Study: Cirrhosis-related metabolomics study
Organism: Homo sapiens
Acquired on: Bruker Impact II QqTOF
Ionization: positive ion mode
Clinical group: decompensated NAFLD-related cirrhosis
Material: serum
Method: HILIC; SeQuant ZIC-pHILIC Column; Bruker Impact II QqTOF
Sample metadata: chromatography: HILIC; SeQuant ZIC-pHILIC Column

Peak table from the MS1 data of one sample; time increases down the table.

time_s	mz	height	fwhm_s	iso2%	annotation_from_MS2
354	646.416	4.1e3	15	-
354	991.673	3.7e3	44	-
354	73.065	3.3e3	79	-
357	522.355	4.6e4	82	-
357	510.356	3.9e3	85	-
363	220.119	8.4e3	17	-
363	632.401	3.4e3	15	-
369	524.371	3.6e4	90	7	LPC 18:0, C26H54NO7P [M+H]+
372	132.066	1.6e4	17	-	C5H10NO3+
372	90.055	7.8e3	17	-
372	114.055	6.0e3	17	-
375	408.084	1.7e4	17	35	C19H19ClNO7+
375	129.055	7.2e3	17	-
375	305.086	6.2e3	17	-	C12H17O9+
375	504.207	3.1e3	20	-
377	154.062	1.0e4	12	-
377	286.103	3.6e3	12	-
383	151.062	4.5e4	14	3
383	283.104	1.1e4	14	-	C11H15N4O5+
383	565.201	3.7e3	12	-	C22H29N8O10+
386	163.060	3.2e3	14	-
389	120.066	2.5e4	29	-
395	200.092	3.7e3	17	-
398	312.130	1.4e4	12	-
398	257.113	9.3e3	15	-	C11H17N2O5+
398	180.088	7.6e3	15	-
398	643.379	3.8e3	20	17	C32H55N2O11+
398	118.087	3.3e3	26	-
401	158.082	1.2e4	20	-
401	142.062	4.3e3	12	-
401	240.102	3.4e3	15	-
406	144.066	3.9e3	23	-
409	162.077	6.6e3	23	-	C6H12NO4+
409	424.079	4.4e3	26	41
412	356.116	1.2e4	14	-	C16H22NO6S+
412	166.087	4.1e3	23	-
415	181.053	5.5e4	12	6	C6H13O4S+
415	163.043	8.6e3	12	-
415	271.092	8.3e3	14	-
418	377.109	3.2e4	14	3
421	113.035	1.3e4	11	-
423	137.046	1.2e5	14	-
426	247.092	4.2e3	14	-
426	121.029	3.7e3	23	-
426	424.219	3.7e3	20	-
426	356.134	3.4e3	11	-
429	121.073	3.8e4	14	-
429	115.050	7.3e3	14	-
429	458.203	4.8e3	26	-	C21H32NO10+
435	247.144	3.4e3	20	-	C14H19N2O2+
435	271.092	3.3e3	14	-
438	281.113	3.9e4	15	3	C13H17N2O5+
438	160.134	4.9e3	17	-
438	153.041	3.6e3	15	-
444	182.068	9.2e3	14	-
444	152.071	4.5e3	14	-
452	162.056	6.6e3	20	-
455	182.082	5.9e3	15	-
455	375.141	4.1e3	18	-
455	137.081	3.4e3	12	-
461	130.050	1.3e5	18	-
461	137.046	2.6e4	12	-
461	436.197	2.2e4	27	6
461	158.118	1.9e4	15	-
461	84.044	9.1e3	18	-
461	167.092	6.4e3	12	-
461	269.088	5.5e3	12	-
461	148.043	5.1e3	20	-
461	131.071	4.1e3	12	-
461	264.090	3.4e3	24	-
461	259.092	3.4e3	15	-	C10H15N2O6+
464	147.077	9.9e3	30	-
464	129.066	8.5e3	27	-
464	153.022	4.4e3	30	-
467	224.128	4.6e3	14	-
470	114.056	7.6e3	10	-
470	172.098	4.9e3	15	-
472	413.142	1.1e4	15	-	N6-Threonylcarbamoyladenosine, C15H20N6O8 [M+H]+
472	132.102	6.9e3	12	-	C6H14NO2+
477	144.102	7.3e5	16	1	C7H14NO2+
477	287.196	2.9e4	14	-
477	123.066	9.4e3	14	-
477	105.055	3.3e3	14	-
480	130.087	1.5e4	12	-
480	864.410	4.1e3	16	16
483	199.064	5.8e3	15	-
486	261.180	1.9e4	12	-	C12H25N2O4+
488	118.087	1.5e6	15	-
488	235.165	1.5e5	15	2	C10H23N2O4+
492	204.087	4.2e3	18	-
492	224.113	3.4e3	12	-
494	245.077	2.5e4	15	-	Pseudouridine, C9H12N2O6 [M+H]+
494	209.056	1.3e4	15	-
494	140.069	7.2e3	12	-
494	155.046	5.5e3	15	-
494	179.045	4.2e3	15	-
497	180.087	3.5e3	23	-
500	162.059	1.4e4	20	-
500	163.061	6.5e3	26	-
509	145.032	2.1e4	26	5
509	73.011	4.1e3	20	-
515	295.128	3.3e3	18	-
518	138.055	1.9e5	15	-	C7H8NO2+
518	160.097	3.8e4	12	-
521	148.097	1.6e4	15	-	C6H14NO3+
521	102.091	3.2e3	15	-
524	104.071	7.6e4	15	-
524	146.082	3.6e4	15	-	C6H12NO3+
524	153.076	1.3e4	12	-
524	135.066	5.2e3	15	-
527	152.071	2.3e4	18	-
527	345.128	1.7e4	18	-	C14H17NO8 [M+NH4]+
527	88.039	1.5e4	15	-
527	328.102	1.5e4	18	-
527	505.148	3.5e3	9	-
529	178.054	1.6e4	15	-	2-amino-3-prop-2-enylsulfinylpropanoic acid, C6H11NO3S [M+H]+
532	493.182	2.2e4	12	-
535	166.087	6.3e5	15	1	C9H11NO2 [M+H]+
535	103.054	9.4e3	15	-
539	120.081	3.3e5	15	-	C8H10N+
539	229.155	7.9e4	21	2
539	149.060	1.4e4	15	-
539	131.050	7.2e3	15	-
541	212.095	5.8e4	30	5	C7H18NO4S+
541	327.158	1.1e4	15	-
541	443.167	1.1e4	15	-
545	116.071	1.7e6	15	-	C5H10NO2+
545	70.065	1.0e5	15	-
545	231.134	1.4e4	12	-	C10H19N2O4+
545	813.849	1.1e4	12	-
545	499.213	3.6e3	9	-
545	838.857	3.2e3	24	-
547	756.316	3.8e3	15	-
550	178.054	1.4e4	12	-	C6H12NO3S+
550	698.786	1.2e4	15	-
550	707.300	8.6e3	18	-
550	221.092	6.6e3	12	-
550	159.052	3.3e3	9	-
553	148.097	4.6e3	15	-
553	255.108	3.6e3	12	-
556	150.059	3.2e5	12	4	C5H12NO2S+
556	130.087	1.1e5	15	-
556	133.032	7.0e4	12	-
556	104.053	5.3e4	12	-
556	119.016	2.5e4	12	-
556	758.568	1.8e4	39	-	PC 34:2, C42H80NO8P [M+H]+
556	703.574	1.1e4	51	16
556	136.043	8.3e3	12	-
556	102.055	6.6e3	12	-
556	177.087	3.4e3	18	-
556	106.049	3.3e3	12	-
560	189.124	3.1e4	9	-
560	786.599	7.2e3	39	25	PC 36:2, C44H84NO8P [M+H]+
560	784.582	4.5e3	30	-
560	219.134	3.9e3	9	-
560	482.203	3.5e3	18	-
560	133.061	3.4e3	18	-
563	132.102	4.3e5	18	1
563	86.096	1.8e5	18	-
563	760.581	8.5e3	39	15
563	215.139	8.0e3	18	-
563	782.568	4.0e3	45	-
563	300.108	3.4e3	12	-
565	223.093	5.5e4	15	-	C7H15N2O6+
565	247.093	5.5e4	12	-
565	209.092	4.5e4	15	-	C10H13N2O3+
565	175.108	3.4e4	9	-	C7H15N2O3+
565	192.066	1.9e4	15	-
565	354.187	1.7e4	9	-
565	166.073	8.9e3	12	-
565	229.118	7.3e3	18	-
565	218.048	5.7e3	12	-
565	619.753	4.6e3	24	-
565	134.082	4.3e3	15	-
565	312.165	3.7e3	15	-
565	94.065	3.5e3	12	-
565	262.128	3.4e3	18	-
568	182.081	5.0e5	9	-	C9H12NO3+
568	118.086	4.6e5	12	-	C5H12NO2+
568	188.071	2.5e5	9	-
568	72.081	1.7e5	12	-
568	165.055	1.1e5	9	-
568	136.076	8.6e4	9	-	C8H10NO+
568	585.271	2.5e4	12	-
568	123.044	1.9e4	9	-
568	146.082	5.3e3	12	-
568	143.082	4.2e3	9	-
568	400.342	3.7e3	12	-
572	114.066	2.0e6	9	-	C4H8N3O+
572	162.113	8.2e5	9	-	C7H16NO3+
572	229.155	1.1e5	12	-
572	603.792	2.1e4	9	-
572	104.071	1.7e4	12	-
572	86.071	1.6e4	12	-
572	241.155	1.3e4	24	-
572	144.102	6.1e3	12	-
572	358.367	5.0e3	9	-
572	675.815	4.8e3	9	-
572	298.347	3.2e3	9	-
575	198.098	1.1e5	18	2
